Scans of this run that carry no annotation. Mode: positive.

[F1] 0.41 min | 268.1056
198.9792 3
163.0397 3
161.0595 2
153.0411 27
152.0572 100
150.0580 2
137.0447 2
135.0300 17
110.0349 7
105.0716 2

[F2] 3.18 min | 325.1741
323.1443 4
182.0816 11
165.0752 12
164.0707 100
136.0766 36
133.0655 3
126.0923 7
123.0787 4
91.0530 4
83.0848 5

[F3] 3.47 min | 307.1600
265.0860 16
247.0753 100
237.0918 14
219.0805 30
166.0863 9
164.0724 10
145.0641 19
138.0911 9
121.1001 9
107.0482 10

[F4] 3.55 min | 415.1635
415.1624 4
281.0934 4
264.0838 8
263.0806 86
246.0747 9
245.0697 100
228.0629 7
227.0585 56
210.0531 4
209.0485 19

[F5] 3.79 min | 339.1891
337.1940 5
337.1613 4
191.1078 4
182.0831 15
167.0682 5
165.0727 10
164.0706 100
136.0757 45
135.0791 4
121.1012 4

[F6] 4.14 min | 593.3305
593.3329 56
591.3174 9
470.2635 15
469.2528 19
468.2478 39
345.1758 28
344.1723 100
343.1680 29
209.1195 5
121.0634 5

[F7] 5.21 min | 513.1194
513.1200 85
511.2998 13
288.0552 18
287.0538 42
285.0385 16
258.0487 31
257.0444 100
195.0984 11
181.0848 12
123.0387 13

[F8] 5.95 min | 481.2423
479.2793 11
300.2617 10
299.2587 100
297.2441 22
285.2479 11
237.1112 12
173.0215 13
155.0087 13
123.0423 12
98.9862 13

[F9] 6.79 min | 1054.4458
1054.4440 100
711.2859 6
625.2669 8
539.2103 8
538.2303 6
452.1945 6
411.2188 12
163.0710 6
137.0579 11
123.0429 6

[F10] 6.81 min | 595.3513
595.3452 100
593.6721 8
593.3306 11
451.2302 7
255.1262 8
237.1102 8
209.0787 8
137.0591 9
133.0858 9
89.0603 11

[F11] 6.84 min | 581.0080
581.0070 100
579.3403 18
579.2640 16
561.2444 19
451.2323 14
295.1113 15
287.0544 36
209.0798 22
177.1219 14
121.0640 19

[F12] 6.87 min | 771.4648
771.4621 100
397.1851 2
247.2077 4
237.1100 4
209.0770 2
177.1102 3
165.0879 3
133.0867 5
131.0698 3
123.0414 5

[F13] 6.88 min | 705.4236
705.4194 100
255.1174 2
253.1059 2
247.2107 2
195.0974 2
177.1122 2
133.0861 3
121.0651 2
89.0599 2
87.0452 2

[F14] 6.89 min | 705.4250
705.4223 100
291.2257 2
255.1170 2
247.2064 3
209.0776 3
181.0846 2
177.1122 2
133.0884 5
121.0646 3
89.0588 4

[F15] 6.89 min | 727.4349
727.4356 100
724.4360 3
381.1847 3
237.1474 3
237.1102 4
209.0761 3
137.0569 4
133.0828 4
123.0416 4
89.0598 3

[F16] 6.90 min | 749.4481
749.4471 100
747.4324 5
705.4111 4
329.1573 5
311.1485 3
255.1206 3
253.1436 4
177.1114 4
123.0409 6
89.0610 6

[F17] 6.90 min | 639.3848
639.3819 100
637.4403 3
636.3749 2
451.2290 3
291.2307 2
177.1127 3
133.0846 4
102.0648 2
89.0606 3
87.0448 2

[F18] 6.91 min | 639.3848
639.3837 100
637.4376 4
637.3721 3
209.0780 4
197.0787 3
165.0936 4
149.0983 3
123.0425 5
121.0652 4
89.0605 4

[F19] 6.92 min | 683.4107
683.4085 100
681.4700 3
267.1241 3
255.1208 3
247.2037 3
181.0843 4
137.0595 6
133.0858 5
123.0418 6
121.0642 5

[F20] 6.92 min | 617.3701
617.3708 100
558.0165 16
540.0057 50
477.9883 21
475.9940 11
455.9877 9
415.9728 7
393.9727 14
331.9503 6
133.0854 5

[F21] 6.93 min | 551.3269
549.3405 97
295.1187 58
279.1180 57
197.0782 76
194.0888 63
184.0750 59
181.0826 73
179.0668 100
121.0629 67
89.0601 92

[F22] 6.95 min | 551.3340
251.1261 73
249.1100 80
209.0804 83
197.0774 62
195.0674 62
193.0847 61
181.0817 100
137.0554 95
123.0428 72
89.0591 87

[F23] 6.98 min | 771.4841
771.4843 100
415.1983 1
251.1283 2
237.1134 1
209.0763 2
181.0820 2
165.0534 1
164.0786 1
137.0575 2
123.0385 2

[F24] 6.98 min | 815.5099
815.5123 100
307.1479 2
293.1398 2
255.1184 2
223.0951 2
211.0944 2
209.0784 4
181.0833 2
137.0554 2
123.0411 4

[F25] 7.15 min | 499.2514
499.2464 12
497.3613 100
496.3486 16
327.2902 15
235.1304 12
193.0850 13
181.0836 24
123.0425 21
121.1004 14
121.0634 11

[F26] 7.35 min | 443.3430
441.3737 56
229.1926 58
173.1340 55
163.1485 55
149.1317 77
147.1172 92
123.0803 63
123.0416 100
109.1010 91
107.0849 62

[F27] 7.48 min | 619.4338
619.4397 46
558.0192 31
540.0060 100
477.9895 37
475.9914 30
455.9873 17
415.9733 12
413.9759 14
393.9697 19
331.9539 11

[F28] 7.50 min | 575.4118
575.4116 100
573.4233 6
237.1053 8
197.0788 7
195.0994 7
193.0845 6
181.0837 10
137.0556 7
123.0793 10
123.0423 14

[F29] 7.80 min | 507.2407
507.2376 100
505.3194 15
504.3779 11
448.2266 9
211.0944 10
193.0847 8
165.0881 9
147.1176 8
123.0789 11
121.0990 8

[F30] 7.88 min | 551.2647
551.2645 100
549.3613 17
549.2501 86
523.2777 27
209.0797 14
195.1017 10
193.0853 11
184.0741 17
181.0844 12
123.0427 15

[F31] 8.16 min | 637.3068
637.3073 31
635.4316 16
582.2437 35
581.2423 100
525.1799 53
393.0839 46
337.0235 29
237.1130 15
197.0784 16
181.0823 15

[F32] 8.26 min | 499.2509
497.3587 100
497.2714 9
237.1102 16
223.0954 15
197.0783 13
195.0988 16
181.0842 23
177.0880 9
137.0556 13
123.0412 30

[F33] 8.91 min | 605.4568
605.4535 52
603.9072 51
603.4081 100
587.4461 47
207.1370 30
197.0789 41
175.1474 34
137.0572 41
123.0421 39
119.0849 29

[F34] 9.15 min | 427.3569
427.3555 100
411.3648 26
295.1507 23
237.1099 41
209.0799 28
181.0823 28
177.1275 22
123.0439 31
109.1002 25
83.0852 33

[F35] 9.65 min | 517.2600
515.4410 72
515.3720 27
255.1203 31
251.1272 31
237.1094 58
197.0775 47
195.1001 36
181.0838 65
137.0567 29
123.0419 100

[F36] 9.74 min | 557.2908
295.1516 56
255.1189 49
237.1110 43
223.0936 39
211.0928 33
209.0788 31
197.0784 38
181.0840 79
137.0572 46
123.0416 100

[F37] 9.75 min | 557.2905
311.1455 33
237.1093 38
223.0944 29
209.0776 38
197.0803 36
195.0992 34
181.0841 73
179.0663 33
137.0569 33
123.0410 100

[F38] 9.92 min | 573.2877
329.1557 46
313.1623 38
255.1208 53
237.1116 37
197.0798 41
195.1000 54
183.0627 34
181.0830 53
137.0583 50
123.0411 100

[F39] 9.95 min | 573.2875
329.1573 50
295.1490 37
282.2766 37
255.1192 51
237.1096 57
197.0789 60
195.0982 49
181.0842 63
137.0581 69
123.0419 100

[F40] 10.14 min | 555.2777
539.5253 35
538.5198 100
536.5039 41
520.5067 49
284.2939 73
270.2795 43
266.2852 51
237.1086 52
181.0838 32
123.0402 42

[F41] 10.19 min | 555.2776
538.5196 79
536.5019 50
295.1515 45
284.2931 49
237.1096 59
197.0777 51
195.0989 52
181.0832 87
137.0585 45
123.0417 100

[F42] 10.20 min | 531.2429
529.4608 41
529.4149 38
267.1220 44
255.1198 68
209.0764 44
197.0781 76
195.0998 39
181.0853 54
137.0571 69
123.0414 100

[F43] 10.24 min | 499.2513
497.2696 28
295.1511 35
255.1205 67
237.1097 55
223.0919 36
195.0993 36
193.0831 28
181.0844 64
137.0567 28
123.0417 100

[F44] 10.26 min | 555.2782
553.2972 32
538.5177 34
295.1537 46
264.2684 47
237.1092 47
197.0768 30
195.0981 46
181.0835 60
137.0569 36
123.0411 100

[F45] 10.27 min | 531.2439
267.1212 35
255.1191 67
253.1058 37
223.0944 35
211.0941 42
209.0805 38
197.0792 55
181.0838 60
137.0574 83
123.0419 100

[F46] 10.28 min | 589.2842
587.2977 35
329.1576 56
255.1194 42
237.1109 51
209.0787 36
197.0785 82
195.1013 42
181.0835 43
137.0573 70
123.0415 100

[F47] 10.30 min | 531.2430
255.1195 79
237.1100 31
209.0780 30
197.0794 66
195.0980 29
193.0844 40
181.0827 41
179.0694 31
137.0578 44
123.0414 100

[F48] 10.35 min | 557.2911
557.2986 34
295.1485 38
255.1179 39
237.1098 56
235.1300 37
197.0782 47
195.0998 64
181.0828 83
137.0583 58
123.0414 100

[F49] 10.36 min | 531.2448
255.1206 78
251.1258 39
237.1107 38
211.0938 34
209.0789 38
197.0788 81
193.0830 41
181.0831 63
137.0569 54
123.0421 100

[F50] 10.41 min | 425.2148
425.2110 61
295.1509 77
255.1215 37
237.1089 100
235.1312 43
193.0829 52
181.0824 42
179.0680 55
163.0730 39
123.0416 92

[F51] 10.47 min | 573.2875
571.5038 100
329.1564 46
255.1210 51
237.1079 89
197.0769 79
195.0997 54
183.0626 53
181.0835 92
137.0569 63
123.0416 80

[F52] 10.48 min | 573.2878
571.5060 66
329.1574 49
311.1449 40
295.1523 41
255.1186 62
197.0774 48
195.0985 35
181.0840 61
137.0581 47
123.0408 100

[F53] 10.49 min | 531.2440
267.1190 32
255.1206 74
211.0940 43
209.0785 33
197.0778 55
193.0845 35
181.0842 54
165.0523 33
137.0564 53
123.0419 100

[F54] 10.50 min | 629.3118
329.1574 67
255.1206 55
237.1095 52
209.0768 42
197.0789 60
195.0988 47
193.0818 38
181.0831 62
137.0569 46
123.0421 100

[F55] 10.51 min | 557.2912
295.1516 56
267.1216 39
237.1097 54
235.1296 39
209.0782 57
197.0777 54
195.0991 74
181.0832 100
137.0567 76
123.0416 82

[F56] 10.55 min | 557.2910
538.5212 33
295.1508 34
237.1095 34
235.1321 36
209.0788 42
197.0789 39
195.0998 39
181.0843 100
137.0579 35
123.0414 99

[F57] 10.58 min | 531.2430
267.1201 33
255.1222 55
237.1072 27
211.0946 35
209.0785 40
197.0787 51
195.0994 37
181.0840 53
137.0586 40
123.0419 100

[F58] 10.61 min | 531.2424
529.4229 24
255.1186 52
211.0930 31
197.0782 58
195.0996 28
193.0837 26
183.0631 35
181.0827 53
137.0580 54
123.0418 100

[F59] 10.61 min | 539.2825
539.2827 34
295.1508 49
264.2689 76
237.1100 59
209.0785 41
195.0997 58
193.0831 39
181.0833 46
177.0886 36
123.0411 100

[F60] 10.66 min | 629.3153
329.1550 83
255.1182 58
237.1099 55
223.0955 50
209.0782 52
197.0787 55
195.0999 52
181.0835 86
137.0576 87
123.0420 100

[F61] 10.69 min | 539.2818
539.2803 49
522.5247 47
295.1508 59
264.2701 48
237.1098 79
235.1305 41
209.0771 51
181.0824 100
137.0564 44
123.0408 91

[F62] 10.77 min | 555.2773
553.2943 44
295.1523 52
237.1094 44
223.0944 51
209.0762 43
197.0790 57
195.0987 53
181.0822 69
137.0570 40
123.0425 100

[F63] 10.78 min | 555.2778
295.1497 37
251.1244 40
237.1080 46
235.1307 39
197.0791 42
195.0992 49
193.0837 43
181.0841 71
137.0574 36
123.0418 100

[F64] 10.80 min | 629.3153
329.1577 100
255.1198 82
253.1029 45
237.1086 78
209.0776 50
197.0780 51
195.0981 49
181.0830 65
137.0578 51
123.0425 94

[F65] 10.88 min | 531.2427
255.1194 54
237.1101 26
211.0945 34
209.0791 33
197.0781 59
195.0997 41
183.0609 23
181.0833 60
137.0567 55
123.0423 100

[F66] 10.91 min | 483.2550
483.2527 63
481.2394 44
295.1513 52
237.1099 84
223.0937 46
209.0797 69
195.0996 59
181.0832 86
177.0885 47
123.0420 100

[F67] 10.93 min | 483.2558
483.2551 38
481.2437 39
251.1244 37
237.1095 78
223.0970 55
209.0790 47
193.0840 47
181.0833 92
137.0568 39
123.0408 100

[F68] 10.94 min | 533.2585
531.3565 28
255.1227 71
237.1095 28
211.0923 36
197.0781 72
195.0979 28
181.0844 34
179.0685 30
137.0560 45
123.0414 100

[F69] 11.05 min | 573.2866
329.1565 48
311.1465 38
255.1201 54
253.1399 37
237.1105 58
197.0791 56
195.0995 58
181.0838 90
137.0573 43
123.0416 100

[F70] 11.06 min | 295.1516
295.1519 23
293.1336 19
237.1092 76
235.0920 22
207.0985 13
195.1008 21
181.0827 14
179.0672 100
165.0905 12
123.0413 15

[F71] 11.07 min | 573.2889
571.2739 37
329.1574 42
255.1206 50
237.1102 46
197.0783 51
195.0993 38
193.0846 40
181.0835 76
137.0572 59
123.0421 100

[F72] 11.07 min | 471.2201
267.1216 34
255.1207 28
237.1099 35
209.0790 60
207.0996 31
197.0780 50
193.0835 46
181.0843 60
137.0574 28
123.0409 100

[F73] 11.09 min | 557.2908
295.1521 37
255.1203 36
251.1248 29
237.1089 38
209.0779 33
197.0795 42
195.0995 42
181.0833 49
137.0581 36
123.0416 100

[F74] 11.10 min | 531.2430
529.4201 29
255.1205 37
211.0932 40
209.0790 50
197.0792 43
195.0988 28
193.0827 27
181.0825 41
137.0568 55
123.0417 100

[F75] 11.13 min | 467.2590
467.2602 34
237.1088 67
235.1290 49
223.0941 51
209.0776 49
193.0813 34
181.0836 42
177.0893 35
137.0568 37
123.0413 100

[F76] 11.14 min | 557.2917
557.2944 36
295.1507 45
255.1213 38
251.1233 36
237.1104 50
209.0785 45
195.0994 50
181.0842 100
137.0577 34
123.0420 80

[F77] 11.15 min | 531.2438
529.2667 26
255.1202 49
237.1098 24
211.0947 29
209.0789 38
197.0783 53
195.1002 28
181.0846 44
137.0569 52
123.0416 100

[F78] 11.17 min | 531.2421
267.1197 40
255.1201 54
211.0950 30
209.0779 41
197.0781 50
195.0995 36
193.0815 26
181.0838 40
137.0578 42
123.0414 100

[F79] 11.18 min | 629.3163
329.1581 66
325.1626 43
313.1624 47
255.1202 69
237.1098 60
197.0786 50
195.0984 51
181.0845 77
137.0570 57
123.0413 100

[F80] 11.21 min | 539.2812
537.2686 11
299.3050 20
283.2844 17
282.2797 100
281.2961 17
237.1089 13
223.0947 10
195.0997 11
181.0827 14
123.0412 17

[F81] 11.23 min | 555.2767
295.1539 59
237.1102 72
209.0794 40
197.0779 44
195.1000 52
193.0839 47
181.0840 96
179.0673 42
137.0570 49
123.0418 100

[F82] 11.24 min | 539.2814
299.3049 18
295.1520 7
283.2841 21
282.2793 100
281.2952 15
237.1088 9
235.1305 7
195.0999 7
181.0831 12
123.0422 11

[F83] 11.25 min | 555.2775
553.2953 29
253.1045 28
251.1264 35
237.1096 56
209.0786 44
195.0992 37
181.0828 64
177.0881 27
137.0573 32
123.0421 100

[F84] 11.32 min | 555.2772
295.1516 67
255.1195 54
237.1108 62
235.1300 41
209.0800 40
197.0793 70
195.0983 61
181.0843 84
137.0579 59
123.0413 100

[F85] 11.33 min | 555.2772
295.1521 30
255.1198 31
237.1108 45
223.0937 27
209.0779 35
195.0989 51
181.0832 77
179.1051 29
137.0570 48
123.0423 100

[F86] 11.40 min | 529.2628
267.1194 36
255.1216 31
237.1098 52
209.0766 48
197.0782 40
195.0999 40
193.0845 34
181.0818 60
137.0578 37
123.0416 100

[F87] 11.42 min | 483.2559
483.2532 68
481.2764 51
295.1524 58
237.1088 99
235.1301 78
223.0945 55
209.0803 76
195.0988 73
181.0834 94
123.0415 100

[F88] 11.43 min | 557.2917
557.2908 38
295.1499 32
237.1088 46
223.0932 37
209.0785 31
197.0802 51
195.1003 44
181.0831 81
137.0575 49
123.0411 100

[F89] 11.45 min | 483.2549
483.2555 75
295.1507 58
237.1085 80
223.0952 65
221.1160 50
209.0784 62
181.0830 100
179.0672 50
137.0576 59
123.0415 94

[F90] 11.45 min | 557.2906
255.1203 44
237.1099 45
223.0946 34
209.0787 35
197.0779 49
195.0999 57
193.0844 35
181.0840 60
137.0569 53
123.0416 100

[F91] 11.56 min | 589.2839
329.1573 51
255.1207 51
237.1109 39
211.0962 28
209.0775 36
197.0786 56
195.1004 34
181.0851 79
137.0580 37
123.0417 100

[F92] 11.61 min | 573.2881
329.1579 45
313.1655 41
255.1196 54
237.1104 55
209.0788 34
197.0781 59
195.0995 52
181.0828 100
137.0571 59
123.0418 93

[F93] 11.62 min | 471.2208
267.1210 26
255.1207 57
237.1099 43
223.0926 36
209.0771 69
197.0765 37
193.0829 33
181.0837 63
123.0413 100
121.0634 25

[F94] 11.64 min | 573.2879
329.1563 34
255.1202 37
251.1260 31
237.1094 40
209.0775 35
197.0776 47
195.0990 32
181.0833 70
137.0579 38
123.0420 100

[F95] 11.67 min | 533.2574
531.3651 25
255.1193 56
211.0925 32
197.0787 55
195.0987 25
193.0827 31
183.0638 30
181.0840 47
137.0569 50
123.0414 100

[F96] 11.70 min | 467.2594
467.2578 43
465.2434 45
295.1519 43
237.1101 87
223.0936 61
221.1150 48
209.0797 69
193.0837 56
181.0833 57
123.0422 100

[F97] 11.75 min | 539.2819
539.2855 53
537.2631 57
295.1493 51
293.1340 44
251.1240 49
237.1098 58
235.1310 54
195.0991 59
181.0842 80
123.0424 100

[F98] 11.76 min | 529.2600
267.1202 54
255.1213 61
209.0796 59
197.0779 57
195.1003 48
193.0821 42
181.0836 79
179.0687 55
137.0579 73
123.0415 100

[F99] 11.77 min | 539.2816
295.1524 46
277.1407 38
255.1212 40
237.1100 68
209.0790 44
197.0763 40
195.0975 62
181.0828 52
137.0571 39
123.0410 100

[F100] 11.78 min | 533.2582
531.4020 32
255.1207 82
237.1112 34
209.0781 35
197.0789 61
195.0997 36
193.0838 38
181.0837 46
137.0576 54
123.0416 100

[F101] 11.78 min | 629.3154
329.1582 100
313.1629 36
255.1206 57
237.1089 62
209.0778 43
197.0781 70
195.0985 52
181.0832 79
137.0581 42
123.0421 92

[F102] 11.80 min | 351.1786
351.1766 63
349.1996 31
349.1620 34
293.1355 100
237.1090 38
235.0933 58
223.0941 41
181.0825 28
179.0683 29
123.0419 41

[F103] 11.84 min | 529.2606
267.1208 37
255.1201 51
237.1093 32
209.0783 68
197.0775 56
195.0985 33
181.0839 55
137.0565 73
123.0410 100
121.0634 34

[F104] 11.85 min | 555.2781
553.2920 34
295.1523 49
237.1111 71
197.0780 45
195.0990 54
193.0819 34
181.0833 76
179.0673 36
137.0571 35
123.0421 100

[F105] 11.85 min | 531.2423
529.4182 28
267.1192 29
255.1202 55
237.1106 41
223.0938 27
209.0783 40
197.0786 50
181.0847 39
137.0573 44
123.0417 100

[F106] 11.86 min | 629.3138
329.1571 65
313.1626 47
255.1202 62
237.1089 63
209.0792 45
197.0785 57
195.0980 47
181.0828 86
137.0581 54
123.0409 100

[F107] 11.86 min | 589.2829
329.1568 34
311.1444 37
255.1193 61
237.1078 49
211.0924 36
197.0769 78
195.0985 58
181.0839 61
137.0572 73
123.0417 100

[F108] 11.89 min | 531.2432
255.1197 64
237.1082 37
211.0939 43
209.0770 38
197.0779 50
195.0993 29
193.0836 37
181.0828 59
137.0574 60
123.0417 100

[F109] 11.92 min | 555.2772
553.2939 39
295.1522 41
255.1196 33
237.1086 71
223.0942 48
197.0791 53
195.1003 38
193.0834 33
181.0829 73
123.0415 100

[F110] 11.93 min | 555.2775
553.2863 41
295.1492 48
255.1222 43
237.1105 71
209.0785 63
197.0794 56
195.0983 61
193.0828 44
181.0823 72
123.0411 100

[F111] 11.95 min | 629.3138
329.1575 83
313.1599 42
295.1519 46
255.1202 62
237.1103 41
197.0773 45
195.0991 38
181.0835 78
137.0565 61
123.0420 100

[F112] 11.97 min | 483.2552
481.2463 54
295.1500 58
237.1099 88
223.0920 43
209.0790 61
197.0782 50
195.0993 44
181.0839 100
177.0879 55
123.0420 93

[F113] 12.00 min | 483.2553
483.2522 46
481.2470 58
295.1528 59
237.1105 85
223.0934 76
209.0787 49
195.0996 54
181.0842 95
179.0685 52
123.0415 100

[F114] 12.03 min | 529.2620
281.1354 30
255.1223 35
223.0964 32
211.0925 33
209.0781 61
197.0788 42
195.1004 36
181.0838 79
137.0578 57
123.0413 100

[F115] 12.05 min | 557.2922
557.2907 41
295.1511 51
255.1211 46
237.1098 49
223.0930 45
197.0786 43
195.0990 49
181.0824 78
137.0567 58
123.0420 100

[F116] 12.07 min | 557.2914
255.1216 48
253.1414 39
251.1245 37
237.1096 61
223.0949 39
197.0772 46
195.0987 34
181.0841 79
137.0568 50
123.0417 100

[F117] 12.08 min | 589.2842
329.1566 61
269.1345 31
255.1204 67
237.1122 39
209.0794 36
197.0794 33
195.0997 30
181.0844 61
137.0570 60
123.0407 100

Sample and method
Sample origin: Ceratotherium simum simum
MS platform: maXis
Study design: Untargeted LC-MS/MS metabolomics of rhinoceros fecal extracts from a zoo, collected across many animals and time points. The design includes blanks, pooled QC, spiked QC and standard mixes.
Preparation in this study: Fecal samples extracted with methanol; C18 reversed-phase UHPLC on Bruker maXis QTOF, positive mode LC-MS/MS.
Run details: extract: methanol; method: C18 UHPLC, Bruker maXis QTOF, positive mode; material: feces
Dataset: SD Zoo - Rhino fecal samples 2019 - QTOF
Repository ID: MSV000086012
